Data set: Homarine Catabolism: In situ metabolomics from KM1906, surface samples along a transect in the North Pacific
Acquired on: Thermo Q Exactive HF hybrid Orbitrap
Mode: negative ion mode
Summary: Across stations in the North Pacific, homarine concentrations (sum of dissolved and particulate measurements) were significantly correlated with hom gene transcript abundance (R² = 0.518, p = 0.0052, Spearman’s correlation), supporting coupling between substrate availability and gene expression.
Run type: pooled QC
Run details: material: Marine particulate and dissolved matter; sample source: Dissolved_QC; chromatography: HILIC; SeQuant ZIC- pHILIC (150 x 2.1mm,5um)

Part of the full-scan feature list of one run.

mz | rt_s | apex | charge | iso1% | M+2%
61.998 | 202 | 1.8e5 | - | - | -
212.018 | 202 | 1.2e5 | - | - | -
253.217 | 203 | 7.5e4 | - | - | -
238.128 | 203 | 7.1e4 | - | - | -
192.911 | 203 | 6.2e4 | - | - | -
107.933 | 203 | 5.4e4 | - | - | -
225.981 | 204 | 1.6e5 | - | - | -
220.877 | 204 | 6.4e4 | - | - | -
283.638 | 204 | 6.0e4 | - | - | -
292.892 | 204 | 4.7e4 | - | - | -
285.271 | 205 | 4.6e4 | - | - | -
169.086 | 205 | 4.5e4 | - | - | -
396.865 | 205 | 4.1e4 | - | - | -
212.133 | 206 | 9.0e4 | - | - | -
276.932 | 206 | 5.7e4 | - | - | -
215.009 | 206 | 5.2e4 | - | - | -
93.044 | 207 | 4.8e4 | - | - | -
95.975 | 209 | 1.1e5 | - | - | -
112.998 | 209 | 7.5e4 | - | - | -
139.014 | 209 | 5.7e4 | - | - | -
173.986 | 210 | 1.4e5 | - | - | -
135.035 | 210 | 4.9e4 | - | - | -
168.999 | 211 | 2.7e5 | - | - | -
297.153 | 211 | 1.0e5 | - | - | -
83.049 | 211 | 9.2e4 | - | - | -
227.299 | 211 | 7.4e4 | - | - | -
91.029 | 211 | 2.1e5 | - | - | -
120.056 | 211 | 1.4e5 | - | - | -
171.066 | 211 | 1.2e5 | - | - | -
105.045 | 211 | 1.1e5 | - | - | -
65.997 | 211 | 9.5e4 | - | - | -
134.035 | 211 | 8.5e4 | - | - | -
95.024 | 211 | 7.4e4 | - | - | -
159.066 | 211 | 6.7e4 | - | - | -
203.093 | 211 | 5.4e4 | - | - | -
101.060 | 212 | 2.8e5 | - | - | -
169.086 | 212 | 5.6e4 | - | - | -
127.075 | 212 | 5.5e4 | - | - | -
78.966 | 213 | 1.4e5 | - | - | -
228.070 | 213 | 7.1e4 | - | - | -
273.884 | 213 | 6.6e4 | - | - | -
122.071 | 213 | 5.0e4 | - | - | -
134.972 | 213 | 4.0e4 | - | - | -
209.999 | 214 | 8.9e4 | - | - | -
211.911 | 214 | 8.5e4 | - | - | -
212.235 | 214 | 6.4e4 | - | - | -
206.046 | 214 | 5.1e4 | - | - | -
123.027 | 214 | 4.2e4 | - | - | -
61.017 | 215 | 1.9e5 | - | - | -
201.022 | 215 | 1.2e5 | - | - | -
215.082 | 215 | 5.2e4 | - | - | -
120.044 | 216 | 6.5e4 | - | - | -
88.987 | 216 | 4.2e4 | - | - | -
150.988 | 217 | 1.0e5 | - | - | -
155.946 | 217 | 5.9e4 | - | - | -
228.932 | 217 | 5.6e4 | - | - | -
233.923 | 217 | 4.6e4 | - | - | -
210.932 | 217 | 4.4e4 | - | - | -
61.001 | 218 | 2.0e5 | - | - | -
358.881 | 218 | 7.0e4 | - | - | -
265.158 | 218 | 6.8e4 | - | - | -
103.998 | 218 | 6.7e4 | - | - | -
152.035 | 218 | 5.8e4 | - | - | -
129.018 | 218 | 4.0e4 | - | - | -
312.172 | 219 | 6.5e4 | - | - | -
165.040 | 219 | 5.0e4 | - | - | -
136.942 | 219 | 4.2e4 | - | - | -
103.039 | 220 | 1.4e5 | - | - | -
105.935 | 220 | 1.0e5 | - | - | -
212.131 | 220 | 9.0e4 | - | - | -
151.039 | 220 | 5.4e4 | - | - | -
82.953 | 221 | 7.1e4 | - | - | -
100.003 | 221 | 4.3e4 | - | - | -
146.965 | 221 | 3.9e4 | - | - | -
326.188 | 222 | 6.9e4 | - | - | -
277.145 | 222 | 4.6e4 | - | - | -
170.996 | 223 | 6.8e4 | - | - | -
212.237 | 223 | 6.5e4 | - | - | -
215.009 | 223 | 5.8e4 | - | - | -
116.042 | 223 | 5.1e4 | - | - | -
125.035 | 223 | 5.1e4 | - | - | -
257.239 | 223 | 4.6e4 | - | - | -
139.022 | 224 | 3.9e4 | - | - | -
258.921 | 225 | 1.9e5 | - | - | -
91.029 | 225 | 1.7e5 | - | - | -
87.008 | 225 | 1.3e5 | - | - | -
130.040 | 225 | 6.5e4 | - | - | -
111.019 | 225 | 5.7e4 | - | - | -
155.018 | 225 | 5.2e4 | - | - | -
138.066 | 225 | 5.2e4 | - | - | -
206.046 | 225 | 4.4e4 | - | - | -
194.076 | 226 | 2.4e5 | - | - | -
125.899 | 226 | 1.2e5 | - | - | -
150.066 | 226 | 5.0e4 | - | - | -
257.925 | 226 | 4.6e4 | - | - | -
93.044 | 226 | 4.5e4 | - | - | -
273.883 | 227 | 6.5e4 | - | - | -
242.013 | 227 | 6.3e4 | - | - | -
227.057 | 227 | 5.1e4 | - | - | -
121.051 | 227 | 4.3e4 | - | - | -
147.066 | 227 | 3.9e4 | - | - | -
86.024 | 228 | 1.1e5 | - | - | -
184.937 | 228 | 8.8e4 | - | - | -
203.092 | 228 | 4.4e4 | - | - | -
63.991 | 228 | 3.9e4 | - | - | -
114.028 | 229 | 7.2e4 | - | - | -
150.085 | 229 | 5.6e4 | - | - | -
80.916 | 229 | 5.2e4 | - | - | -
188.092 | 229 | 4.0e4 | - | - | -
238.128 | 230 | 6.8e4 | - | - | -
108.044 | 230 | 6.4e4 | - | - | -
65.997 | 231 | 9.7e4 | - | - | -
337.331 | 232 | 7.2e4 | - | - | -
159.102 | 232 | 4.7e4 | - | - | -
61.001 | 233 | 1.8e5 | - | - | -
200.002 | 233 | 5.1e4 | - | - | -
100.984 | 234 | 1.9e5 | - | - | -
165.019 | 234 | 6.5e4 | - | - | -
99.925 | 234 | 5.9e4 | - | - | -
168.030 | 234 | 4.7e4 | - | - | -
144.045 | 235 | 9.3e4 | - | - | -
257.239 | 235 | 6.3e4 | - | - | -
414.876 | 235 | 4.3e4 | - | - | -
137.986 | 236 | 4.9e4 | - | - | -
188.035 | 237 | 2.3e5 | - | - | -
88.987 | 237 | 4.7e4 | - | - | -
227.295 | 238 | 6.0e4 | - | - | -
107.933 | 239 | 5.9e4 | - | - | -
164.002 | 239 | 5.1e4 | - | - | -
186.078 | 239 | 4.2e4 | - | - | -
132.056 | 241 | 1.9e5 | - | - | -
105.045 | 241 | 8.5e4 | - | - | -
65.013 | 242 | 1.9e5 | - | - | -
121.051 | 242 | 9.6e4 | - | - | -
150.066 | 242 | 5.5e4 | - | - | -
103.998 | 242 | 5.2e4 | - | - | -
134.972 | 244 | 4.9e4 | - | - | -
273.884 | 244 | 4.3e4 | - | - | -
139.998 | 245 | 5.6e4 | - | - | -
192.911 | 245 | 4.5e4 | - | - | -
211.912 | 245 | 4.1e4 | - | - | -
79.956 | 246 | 5.2e4 | - | - | -
234.932 | 247 | 4.4e4 | - | - | -
257.925 | 249 | 4.4e4 | - | - | -
131.070 | 250 | 1.0e5 | - | - | -
195.082 | 250 | 5.7e4 | - | - | -
91.029 | 252 | 2.7e5 | - | - | -
120.056 | 252 | 2.5e5 | - | - | -
118.040 | 252 | 1.7e5 | - | - | -
145.051 | 252 | 1.7e5 | - | - | -
159.067 | 252 | 1.6e5 | - | - | -
121.051 | 252 | 1.5e5 | - | - | -
171.066 | 252 | 1.4e5 | - | - | -
148.051 | 252 | 1.2e5 | - | - | -
134.035 | 252 | 1.2e5 | - | - | -
175.061 | 252 | 8.1e4 | - | - | -
189.077 | 252 | 7.8e4 | - | - | -
129.018 | 252 | 5.4e4 | - | - | -
61.017 | 253 | 1.7e5 | - | - | -
161.035 | 253 | 1.3e5 | - | - | -
93.019 | 253 | 1.0e5 | - | - | -
124.051 | 253 | 7.4e4 | - | - | -
188.939 | 253 | 6.9e4 | - | - | -
138.066 | 253 | 6.4e4 | - | - | -
136.051 | 253 | 8.9e4 | - | - | -
257.239 | 253 | 7.1e4 | - | - | -
128.034 | 253 | 5.8e4 | - | - | -
61.036 | 253 | 5.7e4 | - | - | -
285.271 | 253 | 5.1e4 | - | - | -
213.186 | 253 | 4.8e4 | - | - | -
187.061 | 253 | 4.0e4 | - | - | -
82.040 | 254 | 2.1e5 | - | - | -
92.024 | 254 | 1.6e5 | - | - | -
65.013 | 254 | 1.6e5 | - | - | -
123.055 | 254 | 1.4e5 | - | - | -
81.045 | 254 | 9.9e4 | - | - | -
163.062 | 254 | 9.0e4 | - | - | -
65.997 | 254 | 7.8e4 | - | - | -
68.024 | 254 | 6.7e4 | - | - | -
72.008 | 254 | 5.6e4 | - | - | -
227.057 | 254 | 5.4e4 | - | - | -
162.066 | 254 | 5.3e4 | - | - | -
136.942 | 254 | 4.4e4 | - | - | -
150.066 | 255 | 7.6e4 | - | - | -
137.986 | 255 | 3.9e4 | - | - | -
92.049 | 256 | 1.9e5 | - | - | -
72.992 | 256 | 1.2e5 | - | - | -
137.035 | 256 | 8.9e4 | - | - | -
112.985 | 256 | 6.5e4 | - | - | -
401.963 | 256 | 5.1e4 | - | - | -
265.896 | 257 | 9.2e4 | - | - | -
93.020 | 257 | 7.3e4 | - | - | -
211.912 | 258 | 5.6e4 | - | - | -
229.993 | 258 | 4.7e4 | - | - | -
100.039 | 259 | 5.8e4 | - | - | -
229.000 | 260 | 9.3e4 | - | - | -
276.932 | 260 | 4.9e4 | - | - | -
135.044 | 260 | 4.3e4 | - | - | -
261.096 | 261 | 1.8e5 | - | - | -
112.998 | 261 | 5.5e4 | - | - | -
